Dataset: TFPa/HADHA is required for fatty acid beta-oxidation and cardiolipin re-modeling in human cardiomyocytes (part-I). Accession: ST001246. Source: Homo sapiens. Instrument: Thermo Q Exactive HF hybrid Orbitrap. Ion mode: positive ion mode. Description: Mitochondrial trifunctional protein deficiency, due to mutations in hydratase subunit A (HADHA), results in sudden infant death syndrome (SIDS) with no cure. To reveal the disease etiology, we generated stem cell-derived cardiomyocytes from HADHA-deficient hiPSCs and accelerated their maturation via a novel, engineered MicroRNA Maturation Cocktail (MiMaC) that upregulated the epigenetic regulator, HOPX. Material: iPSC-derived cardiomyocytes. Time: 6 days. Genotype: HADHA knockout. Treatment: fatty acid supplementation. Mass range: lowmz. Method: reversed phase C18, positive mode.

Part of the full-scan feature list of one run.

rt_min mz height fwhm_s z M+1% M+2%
6.15 684.2032 6.3e5 3 1 55 51
6.15 604.5063 3.6e5 3 - - -
6.15 1155.0183 3.5e5 3 1 77 -
6.15 279.1410 3.1e5 26 - - -
6.15 350.2542 2.9e5 18 - - -
6.15 750.5557 2.2e5 4 1 63 -
6.15 744.6501 1.8e5 4 - - -
6.15 149.0163 1.8e5 4 - - -
6.16 665.5114 2.5e6 4 1 48 11
6.16 610.5875 1.3e6 4 1 43 -
6.16 667.6710 6.9e5 3 1 49 -
6.16 778.5685 4.8e5 8 1 44 -
6.16 624.6036 2.6e5 4 - - -
6.16 846.6342 2.2e5 3 1 59 -
6.16 730.6343 1.9e5 3 1 29 -
6.17 653.6555 1.4e6 4 1 47 11
6.17 1154.0757 1.3e6 3 1 91 30
6.17 688.5883 5.0e5 5 1 62 -
6.17 681.4852 3.2e5 6 1 25 -
6.17 862.6292 2.1e5 3 1 31 -
6.17 141.6349 2.0e5 5 - - -
6.17 625.6019 1.9e5 3 - - -
6.17 584.5247 1.9e6 8 - - -
6.17 778.6166 6.7e5 5 1 49 15
6.18 214.1016 8.9e5 14 - - -
6.19 756.6346 5.1e5 4 1 48 -
6.19 130.1645 2.1e5 7 - - -
6.20 759.5723 1.8e5 2 - - -
6.21 550.5560 1.6e6 4 1 41 11
6.21 686.5720 1.1e6 4 1 51 -
6.21 605.5496 6.5e5 3 1 29 -
6.21 186.6389 4.9e5 4 - - -
6.21 716.5585 4.4e5 4 1 60 -
6.21 167.0338 3.7e5 27 - - -
6.21 186.6443 3.3e5 4 - - -
6.21 188.6401 3.3e5 4 - - -
6.21 812.6140 2.5e5 2 - - -
6.21 339.2897 2.3e5 4 - - -
6.21 188.6454 2.2e5 4 - - -
6.21 186.8898 2.2e5 4 - - -
6.21 810.6375 2.1e5 3 - - -
6.22 804.6327 2.1e5 2 - - -
6.22 637.6606 1.8e5 4 - - -
6.23 773.6542 1.6e6 4 1 50 14
6.23 813.6823 4.2e5 4 1 49 -
6.23 691.5274 2.5e5 8 1 60 -
6.23 594.5173 1.9e5 3 - - -
6.24 784.5849 1.0e6 4 1 47 -
6.24 805.6789 4.6e5 4 1 78 -
6.24 304.2081 2.0e5 3 - - -
6.25 575.5029 1.1e6 3 1 35 -
6.25 313.2734 9.3e5 4 1 20 -
6.25 337.2734 7.5e5 3 1 28 -
6.25 680.6188 6.1e5 5 1 61 -
6.25 821.6516 4.9e5 3 - - -
6.25 790.5292 4.6e5 7 1 45 16
6.25 794.5663 4.5e5 6 1 52 -
6.25 822.5994 3.8e5 4 1 48 -
6.25 152.6321 2.3e5 3 - - -
6.25 638.5726 1.7e6 4 1 50 12
6.25 156.1131 1.4e6 16 - - -
6.25 631.4698 1.2e6 4 1 41 13
6.25 236.1675 1.1e6 27 1 16 -
6.25 694.6346 7.5e5 3 1 56 7
6.25 592.5661 7.0e5 4 1 37 -
6.25 853.6768 6.5e5 3 1 53 -
6.25 768.5879 5.2e5 4 1 54 -
6.25 798.5390 3.3e5 9 1 73 -
6.25 593.5136 3.2e5 4 - - -
6.25 862.6303 2.7e5 3 1 62 -
6.25 419.3154 1.9e5 11 - - -
6.25 574.5560 1.8e5 3 - - -
6.26 830.6470 2.7e5 4 1 50 27
6.26 213.2320 2.0e5 2 - - -
6.26 214.9523 1.9e5 3 - - -
6.27 666.6019 2.3e5 5 1 57 -
6.28 614.5483 4.4e5 4 1 34 -
6.28 820.6188 2.1e5 5 - - -
6.29 214.0800 1.2e6 15 - - -
6.29 618.5819 2.6e5 5 - - -
6.29 247.1666 2.0e5 8 - - -
6.30 214.0739 4.3e5 22 - - -
6.31 130.1647 2.1e5 15 - - -
6.31 129.1022 6.1e5 17 - - -
6.31 640.5642 2.4e5 3 1 44 -
6.31 279.1771 2.3e5 29 - - -
6.31 216.9228 2.1e5 4 - - -
6.32 664.5892 2.0e6 2 1 40 -
6.32 436.3418 1.4e6 17 1 30 -
6.32 302.1444 1.4e6 15 - - -
6.32 492.4045 1.0e6 25 1 34 -
6.32 657.4854 1.0e6 3 1 38 17
6.32 757.5929 9.8e5 4 1 17 -
6.32 720.6503 8.9e5 2 1 47 -
6.32 479.3925 7.0e5 27 1 20 -
6.32 796.5828 7.0e5 4 1 51 -
6.32 663.5674 6.8e5 4 - - -
6.32 799.6360 6.8e5 7 1 19 -
6.32 778.5712 6.5e5 4 1 55 -
6.32 706.6348 6.1e5 4 1 56 -
6.32 794.6037 6.0e5 6 1 54 -
6.32 601.5184 5.6e5 3 1 43 -
6.32 802.6324 5.1e5 4 - - -
6.32 338.2326 4.4e5 19 1 25 -
6.32 371.2403 4.3e5 17 1 31 -
6.32 323.1965 4.1e5 16 1 23 -
6.32 464.3734 3.6e5 12 1 29 -
6.32 692.6184 3.4e5 3 1 39 -
6.32 619.5300 3.0e5 4 1 38 -
6.32 339.2897 2.9e5 3 - - -
6.32 800.5536 2.6e5 3 - - -
6.32 353.2517 2.3e5 9 - - -
6.32 769.5552 2.1e5 2 - - -
6.32 282.2793 1.9e5 4 - - -
6.32 432.2382 1.8e5 6 - - -
6.32 666.5142 1.8e5 2 - - -
6.32 537.3951 1.8e5 4 - - -
6.35 393.2902 3.1e5 20 - - -
6.36 770.6034 2.2e6 4 1 48 -
6.36 1156.7688 1.0e6 4 1 54 24
6.36 862.6296 9.5e5 4 1 63 -
6.36 824.5540 8.8e5 4 1 57 17
6.36 796.6197 4.6e5 5 - - -
6.36 532.4393 4.4e5 20 - - -
6.36 866.6637 4.4e5 10 1 67 -
6.36 435.3217 3.3e5 8 - - -
6.36 644.5980 2.2e5 3 - - -
6.36 338.3416 2.0e5 21 - - -
6.36 187.1521 1.9e5 4 - - -
6.37 776.5565 1.9e6 5 1 47 -
6.37 1134.7870 3.0e5 5 1 61 -
6.37 799.5422 3.0e5 4 - - -
6.38 304.2084 2.1e5 3 - - -
6.38 214.1018 8.9e5 10 - - -
6.39 1130.7525 3.7e5 3 1 48 -
6.40 798.5392 5.0e5 6 - - -
6.40 141.3889 3.8e5 5 - - -
6.40 141.3924 2.4e5 5 - - -
6.40 1131.1287 2.3e5 2 - - -
6.40 131.1624 2.2e6 6 - - -
6.40 638.6558 8.8e5 5 1 39 -
6.40 609.6042 7.8e5 4 - - -
6.40 1152.1066 3.1e5 3 1 88 -
6.40 624.6419 3.0e5 4 1 45 -
6.40 603.5227 2.1e5 3 - - -
6.40 1130.1240 1.9e5 3 - - -
6.40 665.5911 1.9e5 4 - - -
6.42 623.6198 3.7e5 3 - - -
6.42 768.5898 2.4e5 5 - - -
6.43 224.2008 2.5e5 17 - - -
6.44 214.1053 4.0e5 18 - - -
6.44 214.9532 2.2e5 7 - - -
6.44 211.1935 3.1e5 6 - - -
6.44 216.9227 2.4e5 6 - - -
6.44 820.5828 2.1e5 4 - - -
6.44 226.9514 2.0e5 4 - - -
6.45 413.2661 1.9e6 15 1 29 -
6.45 279.1450 2.4e5 18 - - -
6.46 726.5411 9.2e5 4 1 47 11
6.46 130.1612 4.6e5 17 - - -
6.46 748.5225 4.2e5 4 1 41 -
6.46 782.6053 7.4e5 5 - - -
6.46 804.5876 2.6e5 5 - - -
6.46 751.5617 1.8e5 2 - - -
6.47 214.1087 2.4e5 12 - - -
6.47 225.2092 2.4e5 7 - - -
6.48 662.5719 1.2e6 4 1 50 -
6.48 667.5272 1.2e6 3 1 50 12
6.48 317.1148 3.8e5 16 1 15 -
6.48 690.6040 2.1e5 3 1 55 -
6.48 491.4432 1.9e5 3 - - -
6.49 774.5386 5.7e5 4 1 50 -
6.49 130.1638 2.1e5 17 - - -
6.50 752.5564 1.9e6 5 1 50 -
6.50 850.6725 3.5e5 2 - - -
6.50 994.7166 3.2e5 3 1 75 33
6.50 783.6092 3.2e5 6 - - -
6.50 568.5663 1.9e5 2 - - -
6.51 800.6526 1.2e6 4 1 47 11
6.51 824.6531 5.5e5 3 1 46 -
6.51 893.6249 2.9e5 4 1 78 -
6.51 750.5579 2.5e5 3 - - -
6.51 786.5987 2.2e5 2 - - -
6.51 866.6623 2.1e5 1 - - -
6.52 837.1702 1.8e5 4 - - -
6.53 135.0838 5.9e5 75 - - -
6.53 733.5849 2.2e5 4 - - -
6.54 203.4174 1.7e6 5 2 13 -
6.54 203.4236 1.1e6 5 - - -
6.54 203.6681 8.9e5 5 - - -
6.54 820.5826 6.7e5 6 - - -
6.54 203.6742 5.2e5 5 - - -
6.54 768.5905 4.2e5 5 1 49 -
6.54 195.1573 3.1e5 7 - - -
6.54 761.5884 2.8e5 8 - - -
6.54 184.0733 8.2e5 6 - - -
6.54 124.9999 2.1e5 2 - - -
6.55 304.2124 2.9e5 5 - - -
6.56 706.5749 6.1e5 4 1 37 -
6.56 218.0843 3.0e5 3 - - -
6.56 821.5854 2.9e5 6 - - -
6.56 807.3511 2.0e5 3 - - -
6.56 158.1539 1.9e5 4 - - -
6.56 214.9521 1.9e5 3 - - -
6.57 836.1682 6.8e5 7 - - -
6.57 196.9136 5.4e5 4 - - -
6.57 851.6381 4.7e5 7 - - -
6.57 838.6752 4.3e5 7 - - -
6.57 781.5943 3.4e5 3 - - -
6.57 903.6529 3.4e5 7 - - -
6.57 196.9194 3.0e5 5 - - -
6.57 197.1646 2.4e5 4 - - -
6.57 142.9964 2.2e5 3 - - -
6.57 125.1074 3.6e5 52 - - -
6.58 810.1523 2.2e5 4 - - -
6.59 822.6585 5.9e5 4 2 102 -
6.59 893.6240 3.4e5 4 1 82 55
6.59 825.6210 2.9e5 3 - - -
6.59 852.6423 2.8e5 7 - - -
6.59 138.0913 2.4e5 6 - - -
6.59 877.6384 1.9e5 4 - - -
6.59 904.6575 1.9e5 2 - - -
6.59 838.6289 7.3e5 3 1 49 -
6.59 618.5452 3.1e5 4 1 45 -
6.59 1147.3261 2.2e5 2 1 96 -
6.60 636.5562 7.0e5 4 1 51 18
6.60 214.1053 4.0e5 18 - - -
6.60 812.6140 2.8e5 3 - - -
6.60 361.2736 2.7e5 4 - - -
6.60 758.5994 1.8e5 6 - - -
6.61 623.5013 2.0e5 3 - - -
6.62 667.5272 1.0e6 6 1 43 10
6.62 662.5719 9.8e5 7 1 58 -
6.62 579.5823 9.3e5 5 1 54 -
6.62 641.5114 7.9e5 4 1 47 -
6.62 644.5611 7.0e5 4 1 42 -
6.62 666.6873 3.5e5 3 - - -
6.62 826.6657 3.4e5 6 1 44 -
6.62 839.7003 3.4e5 4 1 63 -
6.62 190.0498 1.9e5 4 - - -
6.63 756.5898 1.3e6 10 1 55 -
6.63 649.5170 6.6e5 4 1 48 -
6.63 824.6529 6.6e5 5 1 43 -
6.63 693.5432 4.7e5 6 - - -
6.63 778.5718 3.9e5 6 1 49 -
6.63 800.5543 2.0e5 5 1 29 -
6.64 532.4800 2.4e5 4 - - -
6.65 131.1623 2.4e6 17 - - -
6.65 217.9681 2.2e5 9 - - -
6.65 130.1533 1.9e5 9 - - -
6.65 210.3136 1.9e5 6 - - -
6.65 214.1008 8.7e5 8 - - -
6.66 475.4146 2.3e6 4 1 31 8
6.66 553.4592 1.7e6 4 1 45 8
6.66 632.5977 1.2e6 4 1 41 14
6.66 531.4770 6.4e5 4 - - -
6.66 575.5150 4.9e5 5 - - -
6.66 604.5665 4.6e5 4 1 41 -
6.66 137.1233 3.3e5 4 - - -
6.66 137.1266 2.0e5 4 - - -
6.67 618.5819 1.1e6 4 1 37 10
6.67 569.4331 9.1e5 4 1 35 5
6.67 419.3518 8.8e5 4 1 28 -
6.67 842.6636 7.2e5 6 1 50 15
6.67 688.5877 5.9e5 5 1 46 -
6.67 694.5459 3.6e5 4 1 11 -
6.67 590.5507 3.0e5 4 1 44 -
6.67 704.6166 2.4e5 3 - - -
6.67 492.4410 2.3e5 4 - - -
6.67 846.6223 1.9e5 4 1 32 -
6.67 480.3959 1.8e5 1 - - -
6.70 216.9227 3.7e5 8 - - -
6.70 670.6347 3.8e5 4 1 41 -
6.70 656.6187 3.8e5 4 1 49 -
6.70 537.3949 2.1e5 8 1 24 -
6.70 130.1633 2.0e5 14 - - -
6.70 149.0163 2.0e5 14 - - -
6.70 579.2930 2.0e5 6 - - -
6.71 607.4700 5.8e5 4 1 30 -
6.71 551.5027 5.5e5 4 1 36 -
6.71 625.5164 3.7e5 4 1 36 -
6.71 649.4537 2.6e5 4 1 38 46
6.71 869.6478 2.3e5 4 1 67 -
6.72 214.1018 1.1e6 8 - - -
6.72 1160.0028 8.5e5 3 1 74 36
6.72 124.0870 3.9e5 112 - - -
6.72 214.0706 3.3e5 15 - - -
6.73 646.5770 2.9e5 5 1 46 -
6.73 131.1623 2.4e6 6 - - -
6.73 579.5822 1.7e6 5 1 45 11
6.73 666.6873 6.2e5 4 1 56 -
6.73 651.5322 4.5e5 3 - - -
6.73 601.5642 3.5e5 3 1 40 -
6.73 680.7030 2.6e5 4 1 43 -
6.74 1186.0175 6.0e5 2 1 51 31
6.75 629.5506 2.2e5 4 - - -
6.75 826.6679 3.1e5 5 1 49 -
6.78 758.2215 4.2e5 4 1 67 57
6.78 194.1173 3.9e5 116 - - -
6.78 595.5292 3.5e5 4 1 48 -
6.78 680.4812 1.8e5 3 - - -
6.79 690.6044 1.9e6 4 1 45 11
6.79 640.5867 1.6e6 5 1 51 16
6.79 577.5186 1.5e6 4 1 42 8
6.79 313.2735 1.3e6 6 1 19 -
6.79 339.2892 1.2e6 7 1 24 -
6.79 815.6995 1.2e6 5 1 47 12
6.79 683.5012 9.8e5 5 1 42 35
6.79 696.6502 9.7e5 4 1 38 7
6.79 682.6344 9.1e5 4 1 36 -
6.79 732.6500 7.7e5 5 1 53 19
6.79 341.3050 7.6e5 4 1 20 -
6.79 633.4854 6.8e5 5 1 39 9
6.79 645.5451 6.3e5 4 1 51 -
6.79 675.4700 5.0e5 3 1 39 34
6.79 718.6340 3.2e5 4 1 65 -
6.79 725.4856 3.0e5 3 1 40 24
6.79 895.6622 2.6e5 3 - - -
6.79 165.6399 2.2e5 4 - - -
6.79 654.6032 2.1e5 4 1 32 -
6.79 704.6187 2.0e5 4 1 35 -
6.79 689.5866 8.9e5 4 - - -
6.79 746.6654 8.3e5 4 1 54 -
6.79 129.1022 7.4e5 53 - - -
6.79 668.6169 3.2e5 6 - - -
6.79 837.6804 1.9e5 5 1 74 -
6.80 688.5876 8.2e5 4 - - -
6.81 774.6005 8.1e5 5 1 58 -
6.82 810.6818 1.0e6 4 1 48 -
6.82 693.5432 7.4e5 4 1 47 19
6.82 552.5712 5.3e5 5 1 42 -
6.82 789.6838 4.7e5 5 1 68 -
6.82 604.5379 3.6e5 4 - - -
6.82 532.4392 3.5e5 27 - - -
6.82 796.5823 2.7e5 6 1 58 -
6.82 338.3416 2.5e5 14 - - -
6.82 279.1449 2.4e5 22 - - -
6.82 664.4566 2.0e5 2 - - -
6.82 214.1090 1.8e5 20 - - -
6.83 694.6345 2.1e5 4 1 28 -
6.84 832.6636 1.9e6 4 1 54 16
6.84 784.6654 9.8e5 4 1 42 12
6.84 800.6155 2.9e5 4 1 53 -
6.84 621.5436 2.5e5 3 1 47 -
6.84 792.6699 1.8e5 3 - - -
6.85 616.5636 2.0e6 4 1 41 10
6.85 804.5876 1.8e6 5 1 50 15
6.85 806.6476 1.8e6 4 1 63 13
6.85 156.1131 1.4e6 36 - - -
6.85 576.5712 1.1e6 4 1 46 -
6.85 666.6044 9.1e5 4 1 46 -
6.85 620.5973 8.0e5 4 1 46 -
6.85 603.5346 7.0e5 4 - - -
6.85 681.6867 6.1e5 3 1 41 -
6.85 659.5016 5.0e5 7 1 50 -
6.85 708.6502 4.8e5 4 1 59 -
6.85 722.6659 4.4e5 5 1 56 -
6.86 826.5697 8.9e5 6 1 54 16
6.86 642.5792 5.6e5 3 1 48 -
6.86 827.7009 3.4e5 4 1 54 -
6.86 602.5867 3.0e5 4 1 41 -
6.86 371.2403 2.8e5 12 - - -
6.86 464.3733 2.8e5 30 - - -
6.86 695.7027 2.8e5 3 1 42 -
6.86 150.0267 2.2e6 12 - - -
6.87 213.2319 2.2e5 4 - - -
6.87 214.9527 2.2e5 3 - - -
6.88 144.1747 6.0e5 74 1 9 -
6.88 130.1612 4.9e5 22 - - -
6.88 665.6919 2.5e5 4 1 51 -
6.88 196.1794 1.8e5 3 - - -
6.90 578.5870 1.3e6 4 1 35 13
6.90 801.6856 1.2e6 5 1 58 15
6.90 436.3418 9.8e5 64 - - -
6.90 823.6667 3.0e5 4 1 37 -
6.90 800.6525 2.4e5 4 - - -
6.90 600.5690 2.4e5 3 1 41 -
6.90 198.1766 2.3e5 7 - - -
6.91 628.6024 7.6e5 5 1 50 13
6.91 733.7182 4.5e5 4 1 46 -
6.91 690.6507 2.1e5 4 1 51 -
6.92 669.5441 6.6e5 6 - - -
6.92 747.7337 1.9e5 4 1 47 -
6.92 664.5874 6.0e5 6 - - -
6.92 437.3455 2.7e5 55 - - -
6.92 602.5867 2.1e5 4 - - -
6.94 670.5465 3.1e5 6 - - -
6.94 643.5813 2.7e5 5 1 15 -
6.94 131.1623 2.5e6 8 - - -
6.94 621.6013 2.8e5 5 - - -
6.95 130.1530 1.9e5 9 - - -
6.95 353.2517 1.8e5 9 - - -
6.97 213.2294 1.8e5 4 - - -
6.97 214.9548 1.8e5 4 - - -
6.97 450.3577 1.8e5 4 - - -
6.98 785.6240 1.8e5 4 - - -
6.99 802.6672 2.4e5 6 1 50 -
7.00 214.1018 9.6e5 16 - - -
7.01 579.2928 3.4e5 16 - - -
7.01 206.8939 1.8e5 9 - - -
